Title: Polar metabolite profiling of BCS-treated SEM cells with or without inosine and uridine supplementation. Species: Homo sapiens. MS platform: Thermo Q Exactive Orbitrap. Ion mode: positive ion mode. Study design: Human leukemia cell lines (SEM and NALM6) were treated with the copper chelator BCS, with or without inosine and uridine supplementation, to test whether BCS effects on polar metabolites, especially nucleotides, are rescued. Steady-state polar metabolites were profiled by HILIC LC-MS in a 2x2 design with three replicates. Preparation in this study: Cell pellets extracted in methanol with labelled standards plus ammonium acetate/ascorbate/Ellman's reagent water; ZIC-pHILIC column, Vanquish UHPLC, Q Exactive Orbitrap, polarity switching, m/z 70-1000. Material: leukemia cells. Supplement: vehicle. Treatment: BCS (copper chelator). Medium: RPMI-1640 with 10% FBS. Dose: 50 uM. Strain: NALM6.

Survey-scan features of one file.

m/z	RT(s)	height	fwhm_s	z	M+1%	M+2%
90.108	221	2.2e5	9	-	-	-
350.985	221	1.1e5	9	-	-	-
312.325	221	1.1e5	9	-	-	-
322.295	221	1.1e5	14	-	-	-
260.185	221	1.0e5	9	-	-	-
281.099	222	2.9e5	15	-	-	-
414.222	222	2.5e5	21	-	-	-
84.620	222	1.7e5	16	-	-	-
305.303	222	1.7e5	23	-	-	-
772.618	222	9.4e4	41	-	-	-
162.076	223	4.4e5	29	-	-	-
446.228	223	1.7e5	17	-	-	-
673.410	223	1.3e5	9	-	-	-
468.388	223	9.7e4	21	-	-	-
164.143	224	1.4e5	77	-	-	-
752.515	224	9.0e4	8	-	-	-
150.112	226	8.4e5	28	-	-	-
594.030	226	1.4e5	20	-	-	-
695.424	226	1.2e5	13	-	-	-
629.385	226	1.2e5	13	-	-	-
675.940	226	9.4e4	9	-	-	-
697.953	226	8.4e4	13	-	-	-
158.117	227	2.4e5	28	-	-	-
146.118	227	2.1e5	18	-	-	-
294.115	227	1.1e5	21	-	-	-
90.218	227	1.1e5	29	-	-	-
370.331	227	8.6e4	8	-	-	-
90.547	228	1.1e5	12	-	-	-
604.058	228	1.1e5	9	-	-	-
123.092	228	9.6e4	10	-	-	-
445.176	228	9.4e4	10	-	-	-
166.030	228	7.5e4	13	-	-	-
413.788	229	2.9e5	32	-	-	-
111.081	229	2.6e5	29	-	-	-
137.059	229	2.4e5	14	-	-	-
131.049	229	2.1e5	28	-	-	-
562.058	229	1.9e5	24	-	-	-
414.058	229	1.7e5	5	-	-	-
140.079	229	1.7e5	30	-	-	-
190.086	229	1.5e5	30	-	-	-
413.944	229	1.4e5	5	-	-	-
180.175	229	9.0e4	14	-	-	-
178.118	229	8.9e4	6	-	-	-
86.060	229	8.8e4	21	-	-	-
371.315	229	8.6e4	11	-	-	-
742.536	229	7.5e4	12	-	-	-
413.781	230	4.0e5	17	-	-	-
270.060	230	3.8e5	25	-	-	-
414.238	230	2.1e5	15	-	-	-
207.113	230	1.3e5	16	-	-	-
114.055	230	1.1e5	11	-	-	-
72.050	230	1.0e5	8	-	-	-
103.054	231	2.3e5	32	-	-	-
147.092	231	1.4e5	33	-	-	-
199.116	231	1.2e5	25	-	-	-
572.085	232	1.6e5	23	-	-	-
210.134	232	1.1e5	8	-	-	-
152.071	232	1.1e5	9	-	-	-
368.264	232	9.8e4	18	-	-	-
255.043	234	7.4e5	7	-	-	-
337.031	234	2.2e5	24	-	-	-
319.161	234	1.7e5	25	-	-	-
171.103	234	1.3e5	22	-	-	-
830.905	234	1.3e5	17	-	-	-
466.908	234	1.0e5	9	-	-	-
138.055	234	1.0e5	10	-	-	-
175.116	234	1.0e5	16	-	-	-
128.107	234	1.0e5	59	-	-	-
118.065	235	3.5e5	28	-	-	-
353.324	235	1.3e5	18	-	-	-
548.504	235	1.2e5	32	-	-	-
152.034	235	1.1e5	16	-	-	-
354.248	235	1.0e5	5	-	-	-
128.101	236	8.3e5	30	-	-	-
245.095	236	1.1e5	7	-	-	-
381.169	236	7.6e4	10	-	-	-
158.090	237	1.8e5	31	-	-	-
174.107	237	8.6e4	9	-	-	-
87.399	238	1.3e5	6	-	-	-
719.540	238	8.8e4	32	-	-	-
447.346	238	8.7e4	8	-	-	-
481.048	239	4.5e5	9	-	-	-
217.140	239	1.4e5	25	-	-	-
84.620	239	1.3e5	8	-	-	-
216.087	239	1.0e5	21	-	-	-
791.560	239	9.9e4	16	-	-	-
168.093	239	8.0e4	12	-	-	-
121.084	240	7.1e5	31	-	-	-
280.162	240	1.1e5	21	-	-	-
72.050	240	1.0e5	12	-	-	-
126.055	240	7.7e4	7	-	-	-
89.997	242	9.0e5	46	-	-	-
139.119	242	5.4e5	5	-	-	-
74.060	242	1.7e5	35	-	-	-
741.979	242	1.6e5	21	-	-	-
414.042	243	4.9e5	78	-	-	-
413.775	243	3.5e5	21	-	-	-
675.438	243	1.4e5	20	-	-	-
400.305	243	9.3e4	6	-	-	-
214.090	243	8.8e4	12	-	-	-
755.493	243	8.8e4	6	-	-	-
807.517	244	1.5e5	15	-	-	-
87.399	244	1.1e5	7	-	-	-
253.117	244	1.0e5	17	-	-	-
461.207	244	8.0e4	13	-	-	-
748.525	244	7.5e4	10	-	-	-
175.144	245	3.4e5	25	-	-	-
697.451	245	1.5e5	17	2	78	-
199.144	245	8.8e4	18	-	-	-
760.960	245	8.4e4	8	-	-	-
125.098	245	8.2e4	7	-	-	-
681.482	245	7.8e4	10	-	-	-
147.080	246	1.1e5	16	-	-	-
192.138	246	9.3e4	10	-	-	-
88.112	246	8.6e4	10	-	-	-
254.124	247	3.9e5	21	-	-	-
780.457	247	1.5e5	18	-	-	-
470.069	247	1.4e5	13	-	-	-
533.388	247	9.5e4	7	-	-	-
130.162	247	9.1e4	6	-	-	-
754.568	247	8.9e4	25	-	-	-
154.050	247	7.9e4	37	-	-	-
370.279	247	7.7e4	9	-	-	-
413.781	249	5.7e5	28	-	-	-
71.939	249	2.1e5	12	-	-	-
506.256	249	7.7e4	11	-	-	-
137.071	249	7.4e4	23	-	-	-
84.620	250	1.2e5	10	-	-	-
760.460	250	1.1e5	16	-	-	-
203.055	250	8.0e4	13	-	-	-
721.504	250	7.4e4	10	-	-	-
396.980	251	3.2e5	48	-	-	-
241.028	251	2.4e5	51	-	-	-
310.111	251	1.2e5	22	-	-	-
730.536	251	1.1e5	13	-	-	-
174.185	251	9.2e4	25	-	-	-
614.482	251	8.4e4	14	-	-	-
152.071	251	8.2e4	6	-	-	-
125.071	252	3.6e5	24	-	-	-
205.071	252	1.4e5	23	-	-	-
90.218	252	1.1e5	43	-	-	-
380.337	252	7.4e4	14	-	-	-
178.159	253	2.0e5	97	-	-	-
217.070	253	1.4e5	35	-	-	-
206.066	253	1.4e5	51	-	-	-
824.484	253	1.2e5	7	-	-	-
90.547	253	1.2e5	38	-	-	-
782.472	253	1.1e5	17	-	-	-
562.343	253	1.1e5	24	-	-	-
216.196	253	1.1e5	30	-	-	-
629.385	253	1.1e5	12	-	-	-
128.034	253	1.0e5	38	-	-	-
433.330	253	8.3e4	11	-	-	-
312.325	253	7.8e4	23	-	-	-
846.441	253	7.7e4	11	-	-	-
414.222	254	4.4e5	24	-	-	-
141.139	254	2.9e5	14	-	-	-
446.010	254	1.2e5	13	-	-	-
737.435	254	1.0e5	10	-	-	-
605.358	254	1.0e5	12	-	-	-
315.174	254	9.7e4	9	-	-	-
241.170	254	8.8e4	14	-	-	-
807.515	254	8.3e4	6	-	-	-
536.166	254	6.7e4	11	-	-	-
343.188	254	6.6e4	13	-	-	-
354.248	254	6.5e4	15	-	-	-
379.972	255	4.3e5	66	-	-	-
417.997	255	3.4e5	67	-	-	-
672.910	255	2.0e5	21	-	-	-
138.055	255	1.3e5	10	-	-	-
132.107	255	1.3e5	9	-	-	-
101.071	255	1.2e5	14	-	-	-
377.233	255	1.1e5	15	-	-	-
158.118	255	8.0e4	6	-	-	-
770.599	255	7.2e4	30	-	-	-
413.774	257	4.5e5	9	-	-	-
201.087	257	4.0e5	33	-	-	-
89.995	257	3.6e5	37	-	-	-
103.500	257	3.4e5	83	-	-	-
90.108	257	3.2e5	58	-	-	-
415.972	257	1.5e5	66	-	-	-
183.076	257	1.1e5	16	-	-	-
240.162	257	9.6e4	17	-	-	-
152.034	257	9.0e4	12	-	-	-
213.160	257	8.8e4	26	-	-	-
200.184	257	8.7e4	7	-	-	-
780.587	257	8.3e4	29	-	-	-
468.388	257	8.2e4	15	-	-	-
782.973	257	6.0e4	11	-	-	-
171.076	258	1.3e5	12	-	-	-
696.436	258	8.7e4	10	-	-	-
103.751	258	6.5e4	28	-	-	-
174.095	259	1.2e5	26	-	-	-
752.514	259	9.5e4	17	-	-	-
420.318	259	9.0e4	39	-	-	-
277.200	259	6.1e4	8	-	-	-
256.263	260	1.2e5	28	-	-	-
72.050	260	8.2e4	5	-	-	-
271.095	260	7.1e4	10	-	-	-
144.102	261	2.2e5	21	-	-	-
179.064	261	1.1e5	58	-	-	-
738.948	261	7.1e4	11	-	-	-
544.033	262	3.0e5	47	-	-	-
350.985	262	1.8e5	52	-	-	-
459.974	262	8.9e4	8	-	-	-
297.135	262	8.3e4	38	-	-	-
540.331	262	7.8e4	9	-	-	-
484.256	262	7.3e4	8	-	-	-
414.979	263	2.5e5	61	-	-	-
413.952	263	2.4e5	7	-	-	-
150.128	263	2.0e5	122	-	-	-
168.066	263	8.8e4	24	-	-	-
414.787	263	8.5e4	15	-	-	-
133.101	263	6.7e4	15	-	-	-
90.219	263	6.5e4	22	-	-	-
255.043	265	7.4e5	6	-	-	-
430.001	265	4.7e5	58	-	-	-
281.033	265	2.0e5	33	-	-	-
209.092	265	1.4e5	32	-	-	-
367.004	265	1.1e5	6	-	-	-
155.107	265	6.3e4	13	-	-	-
751.544	266	1.3e5	13	-	-	-
142.063	266	1.0e5	9	-	-	-
369.352	266	9.3e4	33	-	-	-
835.602	266	8.8e4	7	-	-	-
188.128	266	8.1e4	13	-	-	-
413.960	267	3.3e5	58	-	-	-
380.964	267	2.7e5	51	-	-	-
414.059	267	1.8e5	45	-	-	-
336.311	267	7.4e4	13	-	-	-
413.968	268	6.8e5	64	-	-	-
414.229	268	6.3e5	61	1	17	-
158.190	268	2.5e5	38	-	-	-
414.985	268	2.2e5	35	-	-	-
810.056	268	1.7e5	18	-	-	-
413.943	268	1.6e5	10	-	-	-
545.036	268	9.1e4	15	-	-	-
370.278	268	7.9e4	8	-	-	-
85.028	268	7.6e4	8	-	-	-
87.399	268	7.6e4	6	-	-	-
310.310	269	1.0e5	28	-	-	-
248.149	269	1.0e5	13	-	-	-
763.491	269	9.2e4	10	-	-	-
142.050	270	2.9e5	22	-	-	-
182.048	270	9.7e4	14	-	-	-
413.919	272	1.8e5	7	-	-	-
395.995	272	1.5e5	99	-	-	-
123.100	272	1.4e5	12	-	-	-
414.075	272	1.2e5	10	-	-	-
736.575	272	9.4e4	10	-	-	-
548.504	272	8.4e4	8	-	-	-
353.325	272	7.5e4	13	-	-	-
380.337	272	6.0e4	9	-	-	-
413.023	273	1.0e5	36	-	-	-
240.152	273	7.6e4	9	-	-	-
413.789	275	3.4e5	15	-	-	-
814.971	275	1.6e5	40	-	-	-
90.218	275	1.2e5	41	-	-	-
255.043	276	3.3e5	17	-	-	-
419.001	276	1.4e5	12	-	-	-
431.002	276	1.1e5	16	-	-	-
152.034	276	1.0e5	8	-	-	-
132.097	277	2.6e5	17	-	-	-
438.060	277	9.5e4	10	-	-	-
371.314	278	9.8e4	31	-	-	-
340.348	278	8.7e4	14	-	-	-
180.146	278	8.5e4	17	-	-	-
415.097	280	7.9e5	16	1	18	-
253.104	280	4.4e5	223	-	-	-
431.093	280	2.6e5	10	-	-	-
196.072	280	2.3e5	11	-	-	-
71.939	280	1.9e5	5	-	-	-
203.074	280	1.3e5	22	-	-	-
398.976	280	1.3e5	14	-	-	-
215.066	280	1.1e5	23	-	-	-
188.092	280	9.9e4	25	-	-	-
120.044	280	9.8e4	45	-	-	-
614.483	280	8.7e4	8	-	-	-
535.092	281	2.9e5	24	-	-	-
414.234	281	2.4e5	15	-	-	-
266.088	281	2.3e5	23	-	-	-
355.005	281	1.4e5	15	-	-	-
261.131	281	1.1e5	7	-	-	-
275.076	281	9.7e4	13	-	-	-
301.048	282	5.7e5	18	1	17	-
84.508	282	2.3e5	31	-	-	-
719.465	282	1.7e5	22	2	109	-
760.961	282	1.6e5	7	-	-	-
213.123	282	1.2e5	24	-	-	-
174.076	282	1.1e5	78	-	-	-
260.076	282	1.1e5	11	-	-	-
206.102	282	9.5e4	20	-	-	-
138.116	283	8.0e5	30	-	-	-
118.081	283	4.9e5	8	-	-	-
118.090	283	4.2e5	8	-	-	-
173.128	283	2.9e5	44	-	-	-
741.478	283	2.6e5	17	2	51	-
118.121	283	2.5e5	13	-	-	-
287.087	283	2.2e5	22	-	-	-
665.464	283	1.4e5	62	-	-	-
904.590	283	1.4e5	16	-	-	-
194.085	283	1.3e5	21	-	-	-
103.039	283	9.9e4	30	-	-	-
675.940	283	9.7e4	11	-	-	-
267.084	283	9.6e4	8	-	-	-
152.071	283	9.6e4	18	-	-	-
157.061	283	9.5e4	16	-	-	-
141.123	283	9.5e4	14	-	-	-
162.076	284	5.1e5	18	-	-	-
219.097	284	4.4e5	70	-	-	-
123.080	284	4.1e5	7	-	-	-
283.038	284	3.2e5	38	-	-	-
71.939	284	2.5e5	6	-	-	-
474.009	284	2.4e5	17	-	-	-
81.045	284	2.0e5	21	-	-	-
807.517	284	1.6e5	10	-	-	-
785.503	284	1.6e5	13	2	94	-
90.547	284	1.4e5	14	-	-	-
278.087	284	1.2e5	11	-	-	-
627.533	284	1.2e5	17	-	-	-
87.399	284	1.2e5	16	-	-	-
797.587	284	1.2e5	16	-	-	-
172.060	284	1.2e5	74	-	-	-
376.259	284	1.1e5	12	-	-	-
294.115	284	1.1e5	20	-	-	-
470.069	284	1.1e5	7	-	-	-
770.600	284	9.8e4	5	-	-	-
275.087	284	9.3e4	14	-	-	-
420.150	284	8.7e4	8	-	-	-
370.279	284	8.0e4	8	-	-	-
87.623	284	8.0e4	10	-	-	-
118.083	285	3.5e5	8	-	-	-
132.107	285	3.4e5	24	-	-	-
393.285	285	2.7e5	16	-	-	-
556.105	285	1.9e5	9	-	-	-
697.451	285	1.9e5	14	-	-	-
108.044	285	1.9e5	62	-	-	-
517.421	285	1.3e5	10	-	-	-
129.066	285	1.2e5	31	-	-	-
101.071	285	1.1e5	14	-	-	-
86.118	285	1.1e5	22	-	-	-
720.587	285	1.0e5	65	-	-	-
719.539	285	9.9e4	16	-	-	-
213.160	285	9.2e4	15	-	-	-
396.199	285	9.0e4	9	-	-	-
132.098	286	3.7e5	14	-	-	-
772.583	286	2.6e5	30	-	-	-
133.099	286	2.6e5	15	-	-	-
132.143	286	2.5e5	9	-	-	-
91.107	286	2.0e5	17	-	-	-
444.032	286	1.9e5	15	-	-	-
763.490	286	1.5e5	16	2	87	-
247.088	286	1.5e5	46	-	-	-
246.069	286	1.4e5	35	-	-	-
736.575	286	1.3e5	72	-	-	-
780.587	286	1.2e5	13	-	-	-
407.000	286	1.1e5	17	-	-	-
368.315	286	8.9e4	9	-	-	-
216.098	288	8.2e5	18	-	-	-
813.618	288	2.1e5	57	-	-	-
138.122	288	1.3e5	21	-	-	-
838.628	288	1.2e5	53	-	-	-
425.011	288	1.2e5	7	-	-	-
537.192	288	1.1e5	63	-	-	-
381.170	288	1.0e5	45	-	-	-
413.022	288	9.2e4	14	-	-	-
650.395	289	4.2e5	23	-	-	-
134.106	289	3.0e5	21	-	-	-
71.939	289	2.5e5	15	-	-	-
366.187	289	2.1e5	14	-	-	-
716.935	289	2.1e5	21	-	-	-
760.459	289	1.5e5	17	2	80	-
217.082	289	1.4e5	68	-	-	-
534.400	289	1.4e5	17	-	-	-
492.985	289	1.4e5	24	-	-	-
702.538	289	1.3e5	32	-	-	-
461.207	289	1.3e5	74	-	-	-
84.620	289	1.2e5	9	-	-	-
808.018	289	1.2e5	18	-	-	-
419.113	289	1.2e5	13	-	-	-
468.389	289	1.2e5	44	-	-	-
837.617	289	1.2e5	46	-	-	-
87.399	289	1.2e5	5	-	-	-
720.551	289	1.1e5	33	-	-	-
577.414	289	1.1e5	18	-	-	-
368.264	289	1.1e5	98	-	-	-
434.311	289	1.1e5	13	-	-	-
780.552	289	9.0e4	21	-	-	-
560.046	290	5.1e5	15	1	26	-
283.175	290	2.6e5	53	-	-	-
118.051	290	2.5e5	13	-	-	-
132.141	290	2.1e5	22	-	-	-
132.061	290	2.0e5	25	-	-	-
377.233	290	1.7e5	9	-	-	-
567.063	290	1.7e5	16	-	-	-
782.472	290	1.7e5	12	-	-	-
136.039	290	1.6e5	68	-	-	-
780.457	290	1.5e5	23	-	-	-
681.482	290	1.4e5	47	-	-	-
262.092	290	1.4e5	81	-	-	-
